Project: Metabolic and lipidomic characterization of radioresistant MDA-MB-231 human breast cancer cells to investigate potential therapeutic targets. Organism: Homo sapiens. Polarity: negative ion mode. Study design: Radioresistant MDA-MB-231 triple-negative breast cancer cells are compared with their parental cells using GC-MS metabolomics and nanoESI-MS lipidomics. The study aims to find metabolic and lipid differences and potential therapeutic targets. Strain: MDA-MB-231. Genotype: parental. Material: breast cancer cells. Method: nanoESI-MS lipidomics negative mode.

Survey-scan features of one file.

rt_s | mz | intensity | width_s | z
117 | 788.6 | 1.1e4 | 3 | 1
117 | 609.0 | 9.9e3 | 10 | -
117 | 616.1 | 8.6e3 | 6 | -
117 | 559.0 | 9.0e3 | 9 | 1
117 | 610.3 | 8.7e3 | 9 | -
117 | 787.1 | 1.1e4 | 4 | -
117 | 586.1 | 1.0e4 | 5 | -
117 | 809.1 | 7.1e3 | 11 | 1
117 | 583.0 | 9.2e3 | 5 | -
117 | 612.2 | 7.9e3 | 7 | -
117 | 562.7 | 1.5e4 | 1 | -
117 | 594.2 | 1.2e4 | 2 | -
117 | 564.6 | 9.8e3 | 2 | -
117 | 535.1 | 1.3e4 | 4 | -
117 | 610.2 | 8.0e3 | 4 | -
118 | 583.3 | 7.9e3 | 6 | -
118 | 566.2 | 8.8e3 | 5 | 1
118 | 583.7 | 7.6e3 | 1 | -
118 | 535.3 | 1.1e4 | 1 | -
118 | 587.2 | 1.1e4 | 4 | -
118 | 786.3 | 1.9e4 | 4 | -
118 | 584.3 | 1.2e4 | 3 | -
118 | 808.1 | 9.8e3 | 5 | -
118 | 562.3 | 9.7e3 | 2 | -
118 | 607.1 | 8.3e3 | 6 | -
118 | 562.1 | 9.2e3 | 3 | -
118 | 566.3 | 7.8e3 | 2 | -
118 | 608.1 | 7.5e3 | 2 | -
118 | 785.5 | 1.3e4 | 1 | -
118 | 758.3 | 7.0e3 | 9 | -
119 | 611.1 | 7.9e3 | 4 | -
119 | 585.1 | 2.0e4 | 5 | 1
119 | 534.6 | 7.8e3 | 2 | -
119 | 788.5 | 1.1e4 | 3 | 1
119 | 760.7 | 6.8e3 | 3 | -
119 | 594.3 | 1.1e4 | 1 | -
119 | 582.9 | 8.3e3 | 1 | -
119 | 583.9 | 7.0e3 | 2 | -
119 | 561.4 | 8.0e3 | 3 | -
119 | 808.3 | 8.0e3 | 2 | -
